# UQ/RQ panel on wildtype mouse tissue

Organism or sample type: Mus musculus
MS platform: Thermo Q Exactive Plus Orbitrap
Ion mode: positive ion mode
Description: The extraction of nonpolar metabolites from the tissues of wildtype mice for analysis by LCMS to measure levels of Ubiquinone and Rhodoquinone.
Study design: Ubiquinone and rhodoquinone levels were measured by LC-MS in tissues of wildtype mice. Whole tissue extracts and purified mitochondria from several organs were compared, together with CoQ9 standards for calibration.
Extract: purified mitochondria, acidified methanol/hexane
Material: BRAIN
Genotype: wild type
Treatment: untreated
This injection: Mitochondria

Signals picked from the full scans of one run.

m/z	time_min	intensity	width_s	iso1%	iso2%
845.535	0.83	4.5e4	1	-	-
854.555	0.83	5.9e4	1	-	-
868.481	0.83	7.3e4	8	58	-
881.507	0.83	4.9e4	2	-	-
861.647	0.83	1.1e5	1	-	-
850.533	0.83	6.7e4	2	-	-
817.550	0.83	4.6e4	4	-	-
830.558	0.83	1.0e5	14	-	-
844.530	0.84	7.8e4	8	-	-
848.553	0.84	6.4e4	1	-	-
818.580	0.84	4.8e4	1	-	-
828.538	0.84	6.8e4	5	-	-
822.548	0.84	6.8e4	2	-	-
761.039	0.84	4.7e4	1	-	-
850.544	0.84	7.4e4	1	64	-
890.455	0.84	5.6e4	3	-	-
854.555	0.84	5.1e4	2	-	-
776.265	0.84	5.0e4	5	-	-
845.540	0.84	4.5e4	1	-	-
900.556	0.84	4.3e4	1	-	-
704.549	0.85	8.0e4	1	-	-
882.510	0.85	6.0e4	2	-	-
928.596	0.85	4.4e4	5	-	-
760.809	0.85	1.6e5	3	-	-
844.536	0.85	7.7e4	3	-	-
834.259	0.85	5.5e4	1	-	-
881.515	0.85	5.1e4	4	-	-
760.358	0.85	1.4e5	1	-	-
818.579	0.85	6.3e4	0	-	-
803.563	0.85	6.1e4	5	-	-
908.525	0.85	4.5e4	4	-	-
820.582	0.86	7.1e4	3	-	-
903.572	0.86	6.7e4	7	-	-
788.043	0.86	4.3e4	2	-	-
722.566	0.86	4.2e4	1	-	-
853.501	0.86	5.3e4	14	-	-
738.584	0.86	8.9e4	4	-	-
928.589	0.87	6.4e4	3	-	-
900.560	0.87	4.8e4	3	-	-
907.598	0.87	4.4e4	1	-	-
810.914	0.87	7.7e4	7	-	-
824.614	0.87	4.9e4	2	-	-
866.466	0.87	4.4e4	1	-	-
861.491	0.87	5.2e4	5	-	-
862.639	0.87	4.3e4	1	-	-
761.039	0.87	5.0e4	1	-	-
878.546	0.87	4.7e4	2	-	-
912.549	0.88	4.9e4	2	-	-
942.488	0.88	4.7e4	4	-	-
825.615	0.88	4.1e4	1	-	-
829.529	0.88	5.1e4	1	-	-
600.503	0.88	5.0e4	1	-	-
742.546	0.88	4.4e4	2	-	-
772.581	0.88	1.5e5	7	-	-
692.523	0.88	5.4e4	7	55	-
765.521	0.88	4.8e4	5	-	-
850.540	0.88	6.6e4	2	-	-
773.491	0.88	5.9e4	1	-	-
818.549	0.89	6.5e4	2	-	-
828.531	0.89	5.1e4	1	-	-
623.320	0.89	1.2e5	2	40	34
775.550	0.89	9.1e4	2	-	-
863.508	0.89	5.0e4	4	-	-
601.334	0.89	7.8e4	8	-	-
817.552	0.89	4.6e4	7	-	-
850.553	0.90	7.4e4	1	-	-
797.589	0.90	1.5e5	36	-	-
854.561	0.90	5.7e4	2	-	-
824.602	0.90	7.1e4	2	-	-
742.545	0.90	4.6e4	1	-	-
868.482	0.90	6.5e4	3	61	-
890.459	0.90	5.8e4	3	-	-
693.531	0.90	4.3e4	1	-	-
738.575	0.91	8.4e4	4	-	-
877.540	0.91	6.3e4	2	-	-
834.258	0.91	4.7e4	1	-	-
900.559	0.91	4.2e4	2	-	-
861.623	0.91	9.9e4	12	-	-
831.555	0.91	6.3e4	6	-	-
803.562	0.91	5.9e4	8	-	-
735.783	0.91	6.0e4	4	-	-
828.541	0.91	6.0e4	5	-	-
775.035	0.91	4.1e4	3	-	-
875.494	0.91	5.2e4	6	-	-
765.523	0.91	4.9e4	3	-	-
848.559	0.92	8.3e4	6	-	-
878.540	0.92	4.5e4	1	-	-
869.485	0.92	4.2e4	2	-	-
750.541	0.92	1.6e5	12	-	-
880.516	0.92	7.3e4	20	80	-
861.507	0.92	9.1e4	1	-	-
708.488	0.93	1.5e5	2	34	-
850.547	0.93	8.3e4	3	-	-
805.559	0.93	6.3e4	12	-	-
773.576	0.93	5.7e4	1	-	-
797.594	0.93	1.3e5	1	-	-
852.508	0.93	9.7e4	19	-	-
818.552	0.93	6.2e4	1	-	-
854.560	0.93	5.0e4	3	-	-
775.550	0.94	9.6e4	1	-	-
